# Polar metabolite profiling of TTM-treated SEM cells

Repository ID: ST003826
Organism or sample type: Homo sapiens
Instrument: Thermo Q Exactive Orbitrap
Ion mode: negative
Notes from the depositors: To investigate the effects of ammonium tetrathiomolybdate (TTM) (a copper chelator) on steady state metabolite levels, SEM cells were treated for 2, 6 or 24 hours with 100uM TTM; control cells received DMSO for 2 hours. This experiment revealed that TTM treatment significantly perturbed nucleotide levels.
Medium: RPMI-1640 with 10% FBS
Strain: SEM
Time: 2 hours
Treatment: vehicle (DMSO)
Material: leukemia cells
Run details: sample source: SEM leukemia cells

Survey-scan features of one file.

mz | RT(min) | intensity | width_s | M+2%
94.980 | 3.35 | 9.1e6 | 13 | -
185.964 | 3.39 | 1.1e7 | 32 | -
170.958 | 3.39 | 5.7e6 | 31 | -
154.963 | 3.41 | 6.9e7 | 32 | 9
122.991 | 3.41 | 3.6e7 | 15 | -
114.968 | 3.41 | 5.1e6 | 28 | -
126.968 | 3.43 | 2.6e7 | 16 | 10
382.947 | 3.43 | 1.6e7 | 23 | -
142.963 | 3.43 | 1.0e7 | 20 | 13
289.953 | 3.43 | 7.7e6 | 25 | 15
294.960 | 3.43 | 5.8e6 | 29 | -
186.956 | 3.45 | 1.6e7 | 29 | -
184.961 | 3.47 | 1.7e8 | 30 | -
228.950 | 3.47 | 4.4e7 | 30 | 9
153.992 | 3.47 | 1.1e7 | 17 | -
139.989 | 3.47 | 4.4e6 | 6 | -
229.958 | 3.49 | 9.0e6 | 92 | -
124.994 | 3.51 | 1.2e7 | 15 | -
123.008 | 3.51 | 7.7e6 | 28 | -
136.004 | 3.51 | 5.2e6 | 29 | -
212.964 | 3.51 | 4.5e6 | 18 | -
822.911 | 3.53 | 1.6e7 | 23 | -
153.992 | 3.55 | 9.3e6 | 5 | -
145.014 | 3.60 | 8.9e6 | 20 | -
823.914 | 3.60 | 6.1e6 | 20 | 31
394.986 | 3.64 | 8.5e6 | 11 | -
122.991 | 3.66 | 5.0e7 | 15 | -
107.991 | 3.66 | 1.6e7 | 44 | -
117.019 | 3.68 | 4.4e6 | 11 | -
139.989 | 3.72 | 2.0e7 | 11 | -
394.992 | 3.72 | 1.5e7 | 15 | -
124.994 | 3.72 | 1.4e7 | 87 | -
154.984 | 3.72 | 1.2e7 | 29 | -
812.921 | 3.79 | 3.9e6 | 16 | -
153.992 | 3.81 | 1.2e7 | 37 | -
394.930 | 3.81 | 7.1e6 | 20 | -
139.989 | 3.83 | 2.8e7 | 13 | -
110.991 | 3.85 | 6.7e7 | 24 | -
168.984 | 3.85 | 1.6e7 | 106 | -
112.986 | 3.85 | 5.1e6 | 62 | -
